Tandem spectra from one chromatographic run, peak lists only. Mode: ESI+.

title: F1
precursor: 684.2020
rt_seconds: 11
mz: [149.0596, 149.0760, 207.0350, 209.0195, 221.0810, 224.0673, 266.9984, 281.0510, 286.0158, 298.0707, 341.0140, 341.0395, 342.0173, 343.0263, 355.0667, 355.0835, 356.0755, 356.0966, 357.0580, 372.8900, 399.8662, 428.1839, 429.0845, 430.0896, 430.1031, 431.0835, 431.1107, 439.9332, 506.8250, 512.7001, 521.3542, 531.8149, 541.7822, 571.0817, 580.2078, 605.6985]
RelativeIntensity: [14, 10, 13, 13, 54, 9, 44, 73, 11, 18, 100, 20, 43, 8, 100, 22, 30, 14, 13, 9, 10, 10, 100, 33, 14, 14, 9, 13, 11, 10, 13, 8, 12, 8, 10, 11]

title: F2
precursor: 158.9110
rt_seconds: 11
mz: [79.9602, 95.9766, 97.9665, 100.9556, 101.9600, 102.9503, 105.0733, 115.0215, 117.0696, 120.0220, 120.9743, 124.8993, 134.0766, 138.0690, 141.0133, 142.9006, 143.0899, 144.0612, 145.0621]
RelativeIntensity: [23, 31, 44, 10, 8, 10, 9, 12, 24, 36, 100, 82, 25, 23, 25, 10, 19, 16, 16]

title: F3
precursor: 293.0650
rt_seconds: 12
mz: [133.0008, 144.8643, 160.9997, 161.9208, 165.1136, 172.8875, 175.0049, 177.0339, 180.8683, 182.8811, 191.8865, 201.0455, 207.0089, 209.9206, 211.0390, 213.0203, 214.0358, 214.9186, 217.0452, 217.8595, 224.8748, 225.8665, 226.8757, 249.0485, 251.0519, 251.1180, 252.1529, 252.9352, 253.0538, 253.0872, 254.0732, 254.8728, 255.0436, 255.0659, 276.9128, 277.2163]
RelativeIntensity: [20, 28, 22, 25, 23, 29, 29, 22, 35, 23, 24, 18, 20, 21, 27, 42, 26, 29, 37, 47, 29, 38, 100, 35, 33, 25, 21, 20, 26, 47, 42, 45, 18, 72, 20, 33]

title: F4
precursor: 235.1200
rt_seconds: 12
mz: [72.9336, 100.9927, 107.0845, 109.9490, 126.0102, 133.9166, 136.9314, 140.9970, 144.0417, 148.9925, 151.0095, 151.9238, 152.9057, 154.9762, 160.9922, 164.9823, 166.9634, 175.9104, 175.9193, 178.9046, 179.1071, 181.0479, 189.0423, 192.9880, 193.1480, 193.9288, 193.9377, 194.9533, 194.9679, 195.0415, 195.0894, 195.9120, 195.9281, 197.0036, 219.9561, 224.1274]
RelativeIntensity: [11, 13, 29, 12, 21, 15, 21, 18, 13, 16, 16, 65, 21, 22, 13, 39, 24, 20, 16, 11, 18, 14, 16, 33, 11, 66, 29, 100, 22, 20, 25, 24, 46, 12, 13, 19]

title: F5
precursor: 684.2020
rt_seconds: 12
mz: [73.0464, 147.0676, 159.9973, 174.0280, 207.0322, 221.0836, 222.0851, 223.0620, 225.0431, 266.9970, 267.9805, 281.0583, 299.0665, 312.0505, 341.0181, 342.0140, 343.0198, 355.0669, 355.0922, 356.0594, 357.0708, 361.0902, 400.9880, 429.0930, 430.0732, 430.0921, 431.0963, 512.1578, 514.0603, 526.2719, 556.6938, 557.0895, 583.9642, 584.0357, 591.8491, 660.1226]
RelativeIntensity: [6, 10, 6, 6, 17, 18, 14, 19, 7, 29, 6, 45, 6, 8, 100, 26, 19, 87, 15, 13, 7, 6, 7, 57, 8, 10, 6, 6, 8, 6, 6, 7, 5, 5, 6, 8]

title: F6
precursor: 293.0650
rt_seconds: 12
mz: [91.0537, 97.9687, 157.9288, 160.9675, 160.9908, 161.9190, 164.9109, 172.8582, 180.8754, 182.8816, 189.9217, 201.0441, 209.8981, 210.0782, 211.0388, 213.0209, 214.9167, 217.8573, 226.8606, 226.8728, 237.0221, 244.8902, 248.0490, 249.0422, 251.0435, 251.0729, 253.8420, 253.8792, 254.8569, 254.9929, 255.0505, 255.0646, 255.8110, 256.0259, 271.8844, 281.0546]
RelativeIntensity: [23, 21, 17, 18, 22, 21, 16, 51, 29, 19, 15, 28, 27, 37, 33, 25, 23, 36, 34, 100, 18, 19, 23, 38, 31, 30, 35, 25, 17, 17, 21, 34, 20, 15, 18, 35]

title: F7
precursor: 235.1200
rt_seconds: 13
mz: [69.0694, 81.0545, 100.9920, 112.1205, 113.9405, 121.9850, 139.9581, 140.9970, 145.0109, 146.9738, 150.9602, 150.9736, 151.9661, 152.9046, 152.9928, 153.9967, 159.0096, 159.9838, 168.9229, 179.0910, 179.1064, 192.9666, 192.9796, 193.9278, 193.9426, 194.0268, 194.9537, 195.0862, 195.9276, 199.0159, 205.9360, 210.9923, 213.9267, 215.0390, 215.0807, 221.0829]
RelativeIntensity: [20, 16, 43, 18, 17, 17, 20, 20, 18, 51, 20, 21, 20, 67, 20, 23, 21, 16, 16, 20, 74, 17, 35, 37, 39, 16, 100, 91, 39, 24, 27, 16, 20, 20, 20, 43]

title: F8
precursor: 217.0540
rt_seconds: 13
mz: [55.9316, 79.9490, 88.0382, 133.9293, 134.9910, 141.0094, 159.0221, 160.9162, 164.8005, 199.9433, 201.0464, 201.1582, 202.0468, 202.9724]
RelativeIntensity: [11, 20, 13, 29, 12, 100, 12, 11, 12, 10, 67, 10, 18, 22]

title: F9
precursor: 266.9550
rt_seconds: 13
mz: [95.0796, 98.9706, 152.9110, 160.9936, 173.0257, 173.9845, 180.8691, 181.0241, 182.9732, 183.0395, 184.9933, 192.0848, 207.1400, 207.9951, 209.0191, 209.0329, 224.8981, 224.9389, 225.0174, 225.1225, 225.1327, 225.8731, 225.9796, 226.8742, 226.9038, 226.9986, 227.0313, 227.0432, 227.9799, 229.0694, 229.1019, 230.0499, 231.0271, 243.1766, 245.0671]
RelativeIntensity: [38, 37, 30, 31, 64, 37, 64, 37, 33, 46, 48, 28, 32, 28, 44, 47, 34, 31, 44, 79, 37, 34, 47, 100, 38, 33, 28, 90, 28, 35, 67, 83, 32, 38, 49]

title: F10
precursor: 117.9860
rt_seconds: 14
mz: [77.0366, 93.0273]
RelativeIntensity: [100, 83]

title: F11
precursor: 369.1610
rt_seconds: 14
mz: [149.0235, 186.8647, 187.0372, 210.0076, 210.8942, 216.8762, 218.9605, 229.1206, 235.8698, 242.8370, 246.9615, 255.8800, 260.8285, 264.0742, 264.9827, 266.9980, 267.9940, 268.8398, 268.9900, 281.0570, 281.1481, 284.8611, 285.0121, 286.8932, 286.9175, 286.9863, 300.0906, 309.2839, 312.0068, 326.9653, 328.9693, 329.0553, 331.0901, 339.0283, 355.0708, 356.0719]
RelativeIntensity: [9, 6, 6, 8, 7, 8, 9, 10, 7, 9, 7, 12, 7, 6, 5, 70, 17, 7, 8, 5, 8, 8, 8, 9, 13, 11, 8, 9, 9, 14, 7, 6, 11, 6, 100, 18]

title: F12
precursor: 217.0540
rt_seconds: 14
mz: [109.1045, 109.9507, 130.0281, 131.0016, 133.9292, 134.9917, 136.9340, 137.9464, 137.9836, 138.0874, 138.9835, 141.0106, 142.0159, 143.0367, 162.1339, 164.0786, 164.9841, 166.0069, 171.0932, 177.0099, 179.0780, 179.1242, 179.9108, 182.0163, 182.9110, 183.9357, 184.9883, 195.9708, 201.0443, 201.0535, 201.9856, 202.0434]
RelativeIntensity: [16, 16, 18, 26, 41, 18, 20, 25, 13, 22, 13, 60, 14, 23, 13, 17, 16, 24, 14, 34, 14, 16, 16, 13, 13, 13, 17, 20, 100, 41, 13, 24]

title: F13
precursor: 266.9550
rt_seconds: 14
mz: [69.0728, 100.9757, 151.9574, 155.0348, 156.8890, 168.8922, 169.0149, 179.9056, 180.8689, 181.0268, 181.0894, 182.0599, 182.9013, 183.0305, 183.0437, 183.9015, 184.8853, 185.0130, 185.8754, 186.9149, 186.9258, 190.0435, 197.1287, 211.0599, 225.0420, 225.0910, 225.9926, 226.0504, 226.8738, 227.0343, 228.0181, 229.0284, 229.0786, 229.1036, 230.8707, 250.0823]
RelativeIntensity: [11, 12, 10, 10, 39, 11, 17, 15, 14, 19, 10, 21, 100, 16, 20, 12, 30, 12, 11, 20, 33, 10, 11, 33, 13, 12, 16, 12, 21, 37, 41, 24, 14, 48, 24, 12]

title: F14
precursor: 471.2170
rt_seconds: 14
mz: [170.9281, 185.0140, 199.8731, 214.9144, 217.1212, 248.8964, 279.8015, 284.9590, 290.8082, 295.0138, 296.1029, 297.1349, 300.9667, 306.3344, 324.2338, 331.8441, 335.7725, 340.9691, 343.8615, 344.8819, 344.9049, 355.0454, 364.0492, 371.0038, 387.2447, 391.2203, 406.0772, 411.0241, 429.3149, 430.0366, 430.0915, 449.2500, 455.2663, 455.2863, 456.2717, 457.9366]
RelativeIntensity: [20, 18, 20, 24, 16, 15, 33, 43, 18, 20, 17, 100, 17, 16, 19, 17, 26, 18, 18, 20, 17, 24, 45, 24, 16, 56, 29, 21, 15, 16, 17, 16, 19, 18, 20, 16]

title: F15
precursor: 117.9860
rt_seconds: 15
mz: [58.0655, 93.0294]
RelativeIntensity: [51, 100]

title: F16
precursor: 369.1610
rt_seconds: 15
mz: [73.0491, 141.9578, 172.8601, 174.9357, 179.9143, 180.8579, 182.8987, 183.1628, 201.8800, 206.1373, 227.8732, 248.8750, 250.8915, 258.0537, 262.9840, 265.8280, 267.0014, 268.8717, 268.9762, 270.8209, 280.9285, 289.0812, 290.8707, 295.3463, 309.1078, 310.1202, 310.9542, 312.0813, 312.8660, 314.9870, 326.7978, 328.8331, 329.2456, 331.9806, 355.0661, 356.0681]
RelativeIntensity: [10, 10, 12, 11, 9, 16, 20, 12, 12, 12, 9, 15, 9, 21, 11, 13, 95, 10, 14, 12, 19, 9, 35, 12, 9, 10, 10, 21, 17, 20, 11, 23, 18, 9, 100, 17]

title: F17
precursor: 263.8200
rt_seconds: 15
mz: [95.0841, 113.9650, 132.9890, 137.9061, 138.9143, 153.9020, 156.0423, 165.1114, 165.9022, 177.0586, 177.1037, 180.9046, 181.9018, 182.9033, 184.9114, 197.0794, 201.1273, 205.1953, 207.0261, 219.0741, 221.0080, 225.0535, 237.9812, 249.1753, 262.1401, 262.2623]
RelativeIntensity: [4, 2, 3, 1, 15, 2, 4, 4, 4, 2, 4, 9, 19, 100, 6, 3, 2, 12, 8, 2, 3, 11, 2, 2, 4, 4]

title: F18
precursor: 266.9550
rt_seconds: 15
mz: [90.9757, 96.0935, 108.0458, 109.0990, 121.1022, 134.0208, 134.9977, 135.0156, 155.1392, 168.8963, 169.0438, 182.9011, 184.8625, 184.9862, 192.9796, 199.9927, 200.0645, 208.0359, 227.0507, 248.2247, 248.2721, 250.0926]
RelativeIntensity: [15, 16, 83, 99, 28, 32, 22, 22, 81, 21, 15, 100, 13, 25, 34, 14, 17, 18, 41, 25, 32, 10]

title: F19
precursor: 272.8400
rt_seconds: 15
mz: [139.0426, 146.0562, 159.1267, 180.0746, 181.0867, 192.0265, 196.1166, 203.1012, 214.1240, 221.1190, 227.8583, 230.1690, 235.1324, 237.1124, 267.9485, 271.1509, 271.1775, 271.2869]
RelativeIntensity: [33, 57, 33, 65, 38, 46, 81, 58, 35, 100, 64, 64, 62, 93, 24, 49, 43, 51]

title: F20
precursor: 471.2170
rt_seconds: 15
mz: [132.9848, 132.9960, 134.0188, 135.0022, 158.9626, 184.9931, 200.9584, 203.0718, 212.1405, 220.9247, 225.0043, 260.9275, 266.0138, 267.9400, 281.0498, 287.9442, 291.1452, 301.0749, 327.9724, 401.7788, 415.0316, 430.0316, 431.1483, 431.2957, 433.3035, 435.7853]
RelativeIntensity: [13, 23, 19, 100, 11, 6, 8, 6, 22, 6, 13, 8, 10, 17, 9, 12, 4, 4, 4, 7, 18, 6, 13, 8, 22, 14]

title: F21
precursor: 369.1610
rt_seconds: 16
mz: [90.9776, 111.0430, 112.9604, 149.0918, 159.9866, 199.0965, 219.2223, 239.9029, 250.9753, 266.9958, 267.0122, 267.0264, 267.9915, 268.9704, 268.9948, 281.8557, 285.0192, 301.2046, 303.1345, 310.8733, 323.9441, 325.2222, 327.9588, 327.9738, 329.1848, 330.2054, 339.0396, 340.0271, 355.0652, 355.0871, 355.1225, 356.0680, 356.3170, 357.0726]
RelativeIntensity: [17, 12, 4, 6, 3, 12, 2, 3, 14, 49, 16, 3, 12, 13, 4, 4, 2, 3, 9, 2, 2, 12, 5, 3, 6, 7, 4, 9, 100, 21, 2, 15, 2, 13]

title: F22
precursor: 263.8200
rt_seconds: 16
mz: [89.9887, 109.0027, 116.0742, 125.0171, 129.0028, 133.0625, 138.9104, 148.1131, 163.9615, 164.9194, 175.9695, 182.9039, 183.9034, 187.9854, 189.0148, 190.0206, 192.9898, 193.1049, 195.1294, 196.9480, 199.9928, 200.0502, 200.9171, 205.9142, 217.9671, 218.9354, 218.9531, 219.0831, 223.1277, 223.9043, 224.0644, 225.0321, 226.0414, 230.0981, 234.0370, 249.1850]
RelativeIntensity: [31, 16, 11, 28, 16, 10, 66, 19, 9, 12, 15, 100, 10, 26, 17, 17, 18, 12, 9, 18, 89, 10, 14, 10, 10, 9, 17, 15, 13, 10, 13, 38, 10, 16, 21, 21]

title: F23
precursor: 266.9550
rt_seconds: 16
mz: [56.9437, 93.0676, 95.0813, 97.0987, 134.0194, 140.9921, 141.9949, 154.9741, 156.9968, 162.1059, 166.9690, 167.0369, 168.9099, 169.9125, 175.9051, 182.9001, 183.9634, 190.9960, 194.0725, 198.9311, 198.9692, 199.9904, 200.9967, 207.0405, 219.9404, 221.9489, 223.0393, 224.0673, 225.0541, 225.9675, 227.9301, 228.0497, 248.0606, 249.0302, 252.1039, 256.1971]
RelativeIntensity: [4, 4, 7, 4, 44, 3, 5, 5, 5, 3, 12, 5, 2, 5, 6, 8, 3, 4, 4, 2, 4, 100, 6, 8, 3, 5, 4, 8, 3, 4, 3, 5, 4, 5, 6, 4]

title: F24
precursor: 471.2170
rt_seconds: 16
mz: [134.0186, 134.9978, 146.0231, 164.0221, 164.0321, 179.9781, 190.9985, 199.9960, 202.0053, 204.9176, 218.9305, 270.0177, 275.9628, 280.0981, 287.9084, 290.9329, 290.9488, 292.9996, 308.9102, 310.0689, 310.9989, 311.9990, 320.0910, 321.0051, 322.8684, 332.8526, 333.9849, 335.9806, 339.0493, 342.8482, 344.9392, 365.9628, 368.9251, 405.0306, 407.0506, 433.3003]
RelativeIntensity: [100, 33, 57, 17, 15, 15, 16, 54, 28, 16, 16, 18, 23, 15, 15, 15, 26, 16, 15, 24, 16, 19, 25, 21, 18, 20, 14, 15, 16, 16, 19, 16, 18, 34, 22, 24]

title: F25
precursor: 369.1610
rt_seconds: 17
mz: [67.9801, 90.9769, 159.9951, 164.0283, 174.9635, 177.0241, 180.9019, 190.0511, 195.9238, 197.0426, 206.8679, 208.0302, 210.0212, 217.9226, 218.9935, 237.0020, 247.9886, 249.0220, 251.0487, 254.9073, 267.0014, 280.0602, 311.0107, 323.0757, 324.0981, 324.9666, 325.1092, 325.9574, 326.2275, 326.9809, 327.0603, 341.1335, 350.0680, 351.0175, 355.0697, 369.1636]
RelativeIntensity: [19, 39, 16, 16, 21, 19, 26, 17, 29, 18, 20, 18, 18, 29, 25, 43, 16, 16, 16, 32, 56, 38, 17, 28, 23, 31, 20, 22, 19, 86, 16, 32, 24, 16, 100, 18]

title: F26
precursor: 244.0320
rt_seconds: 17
mz: [124.0363, 146.9724, 148.0364, 196.0584, 203.0525, 205.0643, 205.9864, 206.0432, 226.0689, 227.0720, 227.0814]
RelativeIntensity: [4, 2, 3, 2, 16, 4, 2, 2, 100, 8, 4]

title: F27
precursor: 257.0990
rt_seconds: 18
mz: [104.1062, 117.0051, 124.0365, 124.9971, 140.0679, 151.0800, 155.0684, 155.0835, 155.9709, 158.1003, 158.9700, 161.0095, 166.0922, 168.0387, 171.0629, 172.0701, 174.0236, 175.9747, 181.9624, 182.9735, 186.9720, 187.0312, 188.0317, 195.0760, 199.0590, 200.0941, 214.1046, 215.0461, 216.9845, 239.0117, 239.0729, 239.0851, 242.0816, 243.0752, 244.0484, 257.0981]
RelativeIntensity: [25, 4, 8, 8, 8, 3, 21, 3, 3, 4, 3, 3, 8, 4, 100, 8, 5, 10, 4, 3, 3, 6, 10, 36, 3, 3, 4, 4, 7, 4, 4, 4, 6, 4, 5, 3]

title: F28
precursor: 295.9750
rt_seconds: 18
mz: [87.0285, 106.0211, 113.0235, 115.0184, 126.9515, 131.0058, 136.0544, 136.0650, 137.0596, 139.0997, 143.0159, 145.0134, 161.0204, 167.0848, 167.9828, 176.0289, 178.0724, 180.0881, 184.0592, 184.9695, 199.0734, 217.0095, 231.1021, 233.0772, 248.0774, 255.9949, 256.1154, 256.9833, 278.0102, 278.0707, 278.0898, 279.0823, 280.0945, 281.0496, 281.0700]
RelativeIntensity: [7, 8, 18, 9, 10, 10, 72, 100, 12, 18, 18, 14, 9, 10, 14, 8, 51, 11, 7, 7, 7, 10, 16, 15, 65, 13, 8, 12, 12, 28, 7, 22, 13, 11, 7]

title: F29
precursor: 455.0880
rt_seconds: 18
mz: [118.0322, 136.0688, 142.9952, 158.9942, 184.0674, 189.9782, 204.1223, 208.0852, 243.1115, 244.1654, 246.0014, 250.0086, 262.0008, 264.1077, 276.0526, 280.1022, 282.1284, 286.2085, 294.1093, 318.0461, 322.0253, 322.1157, 322.1575, 323.0175, 323.0356, 324.0277, 324.1295, 325.1336, 329.1027, 334.1153, 357.1080, 367.1422, 392.1260, 410.0605, 413.2650, 428.0605]
RelativeIntensity: [22, 18, 13, 27, 14, 16, 19, 15, 45, 16, 24, 20, 18, 27, 13, 39, 15, 13, 14, 13, 89, 35, 23, 21, 13, 28, 100, 16, 16, 14, 14, 14, 15, 28, 35, 15]

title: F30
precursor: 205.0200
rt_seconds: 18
mz: [85.0286, 108.0551, 110.0203, 121.0498, 126.9490, 133.0801, 134.0564, 136.0603, 144.0710, 145.0479, 149.0861, 160.0743, 161.0788, 161.0878, 162.0925, 163.0588, 165.9613, 167.0136, 174.0547, 174.0761, 176.0947, 176.1073, 178.0738, 179.0677, 186.0395, 186.0782, 188.0742, 189.9726, 190.0827, 191.0623, 192.0467]
RelativeIntensity: [14, 10, 19, 9, 19, 13, 12, 79, 8, 8, 19, 8, 9, 15, 10, 33, 15, 13, 10, 100, 10, 11, 24, 8, 12, 88, 11, 17, 22, 11, 10]

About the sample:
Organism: Lecanicillium psalliotae
Mass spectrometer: Xevo TQ MS
Study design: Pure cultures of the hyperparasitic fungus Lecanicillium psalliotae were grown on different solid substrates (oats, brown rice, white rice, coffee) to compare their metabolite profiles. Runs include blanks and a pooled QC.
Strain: H35
Medium: oats
Data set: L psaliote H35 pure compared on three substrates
